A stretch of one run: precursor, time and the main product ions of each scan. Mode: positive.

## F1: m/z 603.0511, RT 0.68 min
155.001: 9
157.020: 7
166.052: 3
168.984: 4
173.012: 14
175.028: 14
183.000: 7
186.991: 13
201.007: 48
202.014: 4
205.005: 7
219.018: 67
220.025: 5
226.990: 9
237.032: 9
244.974: 4
244.997: 73
246.005: 6
263.007: 100
264.010: 10
281.023: 4
281.149: 23
371.028: 7
397.010: 6
401.009: 3
415.019: 34
416.022: 7
433.029: 6

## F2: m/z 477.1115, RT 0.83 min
86.097: 6
93.011: 4
113.087: 5
130.019: 4
133.062: 20
140.071: 4
161.021: 100
162.025: 6
192.065: 7
193.050: 15
234.041: 26
266.067: 5
330.100: 20
331.078: 33
332.089: 7
340.080: 30
386.090: 7
404.095: 90
405.107: 23

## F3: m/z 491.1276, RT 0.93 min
155.119: 4
160.038: 6
161.021: 32
192.063: 14
265.089: 4
329.088: 7
330.095: 23
331.101: 4
403.117: 4
418.111: 100
419.114: 26
464.265: 9

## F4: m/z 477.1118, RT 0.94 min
107.957: 4
108.145: 4
113.039: 4
140.070: 4
147.133: 4
161.011: 7
161.023: 33
163.041: 4
234.041: 16
250.897: 4
266.063: 100
267.071: 18
330.099: 8
340.084: 8
368.086: 4
404.094: 40
405.107: 6
424.868: 5
441.096: 7
477.117: 4

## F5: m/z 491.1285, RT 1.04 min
160.039: 10
161.021: 39
162.027: 4
162.054: 4
163.040: 4
192.066: 15
248.057: 3
251.074: 4
265.090: 9
285.076: 3
298.070: 5
329.089: 9
330.095: 34
331.104: 9
340.080: 27
368.082: 8
386.091: 11
403.117: 10
418.111: 100
419.114: 28
455.113: 8
464.262: 8
476.260: 3
491.127: 21

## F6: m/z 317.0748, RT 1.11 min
86.097: 34
102.925: 7
152.032: 100
160.039: 16
188.034: 14
201.126: 13
249.064: 11
267.885: 14
289.082: 13
299.068: 34

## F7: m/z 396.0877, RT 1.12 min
104.970: 2
106.850: 2
110.061: 5
120.153: 2
124.077: 2
127.051: 5
128.108: 3
136.040: 3
138.055: 20
147.006: 3
153.056: 3
161.023: 4
161.133: 3
166.052: 10
175.934: 3
185.045: 10
203.071: 5
231.049: 4
234.037: 19
258.078: 3
276.089: 3
396.090: 100

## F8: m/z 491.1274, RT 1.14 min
84.081: 5
84.943: 4
98.097: 5
132.856: 5
155.119: 7
160.038: 9
161.022: 7
163.041: 5
166.052: 5
248.055: 6
251.073: 8
265.086: 29
294.078: 17
312.088: 16
340.080: 100
341.087: 18
368.081: 17
386.089: 6
400.106: 5
417.132: 13
418.110: 70
419.121: 27
441.097: 7
450.245: 5
464.262: 20
491.129: 29

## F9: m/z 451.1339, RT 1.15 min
110.061: 25
138.047: 7
138.057: 35
140.068: 51
152.072: 14
166.050: 100
196.063: 36
208.063: 10
230.085: 8
238.074: 30
258.076: 60
259.084: 12
272.096: 39
285.091: 9
286.072: 11
290.102: 48
291.109: 10
300.091: 22
302.104: 8
313.086: 8
318.097: 50
319.105: 12
328.087: 27
331.097: 9
332.116: 22
341.085: 7
346.095: 13
359.093: 11

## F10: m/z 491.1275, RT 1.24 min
84.081: 6
140.070: 7
155.109: 7
155.120: 31
156.078: 8
160.039: 25
161.023: 29
163.041: 8
198.776: 7
214.193: 10
229.205: 13
247.079: 7
251.074: 37
265.086: 56
285.806: 7
287.927: 7
330.133: 10
340.080: 81
341.087: 8
348.127: 8
368.080: 11
418.111: 100
419.118: 15
441.100: 30
450.247: 13
464.263: 44

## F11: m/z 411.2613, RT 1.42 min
116.072: 13
166.050: 11
171.152: 5
185.044: 4
213.123: 100
214.127: 14
367.069: 13

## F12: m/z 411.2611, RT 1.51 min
116.071: 18
171.152: 6
213.123: 100
214.127: 13
245.065: 3
367.075: 6

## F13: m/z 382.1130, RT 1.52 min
86.097: 3
98.111: 3
110.061: 20
110.072: 4
120.082: 6
127.040: 6
127.051: 5
128.071: 5
130.088: 25
138.057: 49
139.040: 12
139.060: 7
147.045: 4
154.066: 3
166.052: 17
176.073: 4
177.056: 5
185.120: 3
194.048: 4
204.768: 3
209.056: 3
220.059: 31
256.121: 6
263.095: 5
274.132: 11
338.212: 6
382.111: 100

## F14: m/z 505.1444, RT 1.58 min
130.051: 6
160.039: 36
164.036: 11
166.052: 9
240.036: 10
308.177: 6
322.071: 9
329.115: 8
337.081: 6
340.083: 23
340.163: 7
367.097: 36
395.090: 9
417.131: 10
423.086: 8
427.116: 12
437.103: 12
455.106: 100
456.120: 26
505.145: 78

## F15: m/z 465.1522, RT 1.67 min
75.044: 6
123.045: 4
140.068: 100
163.041: 3
258.076: 5
262.110: 3
267.081: 3
271.065: 5
272.095: 9
284.083: 3
285.091: 3
286.074: 4
287.081: 3
295.075: 4
299.107: 6
300.085: 17
301.092: 7
302.105: 3
313.081: 6
318.096: 9
327.097: 13
332.112: 5
345.108: 7
355.097: 3
370.087: 6
401.106: 4
415.121: 3
433.133: 4

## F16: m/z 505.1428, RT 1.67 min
160.037: 55
161.042: 5
162.054: 4
192.063: 8
248.053: 10
282.073: 7
297.085: 7
298.068: 7
312.089: 5
322.074: 5
329.111: 14
340.079: 30
341.083: 8
353.081: 4
367.090: 14
385.101: 36
386.111: 7
417.076: 4
417.127: 100
418.130: 26
419.139: 4
427.120: 4
437.104: 4
455.106: 38
456.108: 7
473.118: 10
487.131: 10
505.142: 43

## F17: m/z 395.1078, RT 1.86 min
83.061: 13
86.097: 4
98.061: 10
110.061: 12
110.073: 32
115.087: 4
120.082: 6
127.042: 8
127.052: 39
136.052: 10
138.055: 45
139.041: 12
139.052: 15
143.033: 11
147.046: 16
152.036: 10
166.050: 100
167.055: 11
170.059: 15
180.043: 11
185.043: 13
185.058: 26
194.045: 46
216.027: 19
230.063: 30
279.148: 5
320.088: 41
395.103: 5

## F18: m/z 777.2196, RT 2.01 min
110.060: 4
123.044: 5
137.047: 4
138.055: 4
153.054: 6
166.050: 89
167.053: 8
181.037: 12
194.045: 100
195.048: 10
196.060: 58
197.064: 6
212.055: 37
213.059: 4
224.055: 94
225.059: 12
242.066: 20

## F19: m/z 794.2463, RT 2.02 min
85.028: 4
137.047: 3
153.055: 5
166.050: 19
181.037: 11
194.045: 19
196.060: 63
197.064: 6
212.055: 12
224.055: 100
225.059: 13
242.066: 53
243.069: 7

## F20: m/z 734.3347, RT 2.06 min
98.097: 6
100.077: 5
138.056: 6
145.030: 4
147.046: 7
155.120: 6
166.052: 20
177.057: 25
185.042: 90
194.047: 8
196.062: 5
200.032: 12
203.055: 13
210.016: 7
229.206: 4
231.048: 52
240.027: 4
251.073: 7
287.060: 13
333.076: 7
348.130: 4
361.096: 22
362.099: 4
396.091: 78
397.099: 18
423.087: 20
493.281: 100
494.283: 32

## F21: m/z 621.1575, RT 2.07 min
137.023: 8
161.047: 3
166.052: 5
185.019: 4
185.042: 100
186.046: 8
188.034: 3
194.045: 5
203.053: 15
216.027: 4
219.022: 4
231.026: 4
231.048: 60
232.051: 6
287.055: 58
288.057: 11
329.063: 5
356.113: 8
371.072: 4
374.130: 4
396.043: 3
396.090: 68
397.093: 14

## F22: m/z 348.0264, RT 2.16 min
90.948: 6
95.049: 7
113.964: 5
123.044: 5
128.963: 7
151.979: 16
164.034: 9
169.990: 5
181.990: 38
200.001: 7
209.985: 100
210.988: 11
212.001: 18
212.985: 12
221.985: 20
225.980: 9
227.998: 5
230.995: 7
237.980: 22
239.996: 40
241.002: 6
243.979: 7
255.990: 40
265.974: 31
283.985: 9
285.986: 9
307.001: 18
325.012: 10

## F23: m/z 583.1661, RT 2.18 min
137.023: 100
179.034: 29
219.029: 15
229.053: 10
231.029: 18
249.039: 14
257.049: 12
261.043: 16
263.055: 12
271.064: 12
275.054: 12
285.044: 19
291.050: 14
309.060: 13
311.060: 12
315.054: 24
315.091: 11
329.064: 20
333.065: 20
341.072: 14
347.077: 14
359.076: 36
377.087: 65
378.091: 15
395.099: 34
493.113: 13
511.123: 27
515.260: 10

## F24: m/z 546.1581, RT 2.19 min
283.059: 18
295.060: 26
321.075: 12
323.055: 32
337.069: 26
349.070: 32
353.065: 21
361.071: 18
364.081: 28
365.074: 12
367.081: 30
377.074: 18
379.081: 25
407.076: 48
418.092: 19
419.086: 31
426.118: 60
427.124: 16
430.092: 17
448.102: 20
456.130: 19
480.129: 77
481.131: 29
492.129: 14
510.139: 100
511.142: 35
528.149: 46
529.153: 18

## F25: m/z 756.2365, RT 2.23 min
85.029: 13
86.061: 8
97.030: 6
144.067: 9
162.078: 16
230.102: 100
231.106: 11
248.113: 26
287.059: 7
299.055: 23
311.058: 6
313.039: 7
314.065: 16
315.054: 8
327.050: 19
329.066: 14
368.077: 13
376.161: 17
395.076: 20
413.087: 48
414.089: 12
430.115: 10
458.111: 11
476.120: 19
477.127: 6
530.137: 7
574.166: 5
592.174: 8

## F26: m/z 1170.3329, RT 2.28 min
85.029: 14
86.061: 15
129.056: 3
287.058: 7
299.055: 79
300.063: 13
314.065: 32
315.073: 11
325.075: 6
327.053: 6
329.065: 87
330.074: 14
353.065: 55
354.074: 13
368.085: 13
377.067: 5
383.076: 28
384.086: 5
395.076: 26
396.087: 4
413.087: 25
414.098: 4
430.113: 24
431.097: 34
432.108: 6
449.109: 100
450.111: 23

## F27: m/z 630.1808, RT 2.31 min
140.071: 5
144.067: 4
209.084: 4
271.064: 5
321.037: 41
322.042: 7
333.042: 6
336.054: 4
349.032: 70
350.037: 15
351.048: 17
352.057: 4
390.059: 17
391.069: 5
408.069: 51
409.071: 10
416.076: 7
434.093: 6
452.096: 14
497.105: 10
498.117: 4
554.126: 15
555.141: 5
598.063: 4
598.154: 100
599.157: 39
600.172: 5
630.179: 16

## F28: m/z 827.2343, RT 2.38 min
83.011: 5
95.010: 13
96.018: 15
97.026: 15
113.021: 17
114.029: 6
125.021: 12
127.037: 14
128.045: 12
141.052: 13
157.047: 19
158.055: 8
169.047: 25
185.042: 38
186.050: 12
218.042: 5
230.042: 13
231.048: 32
246.037: 28
260.052: 8
266.982: 5
277.055: 6
379.088: 39
380.091: 8
409.098: 100
410.103: 30
440.116: 27
441.120: 6

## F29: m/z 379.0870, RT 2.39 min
79.016: 7
83.011: 20
95.010: 51
96.018: 45
97.026: 60
107.010: 8
110.034: 8
111.042: 10
112.013: 6
113.021: 53
114.029: 12
125.021: 37
127.037: 40
128.045: 17
139.037: 13
141.052: 60
151.037: 7
155.032: 8
156.040: 7
157.047: 49
158.055: 8
168.039: 7
169.047: 100
170.051: 9
186.050: 10
200.032: 7
216.027: 9
379.088: 22

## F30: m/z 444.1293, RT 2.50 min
86.060: 24
140.068: 4
313.070: 29
314.073: 7
325.070: 5
328.028: 4
328.046: 4
328.082: 100
329.085: 23
337.071: 4
341.066: 12
343.081: 29
344.085: 6
382.093: 33
383.096: 9
444.130: 9

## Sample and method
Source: Zea mays
Acquired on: Q-Exactive
Preparation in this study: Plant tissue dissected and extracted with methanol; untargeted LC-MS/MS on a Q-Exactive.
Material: corn plant tissue
Treatment: untreated control
Extract: methanol
Title: Corn-Bacillus Interaction V
Accession: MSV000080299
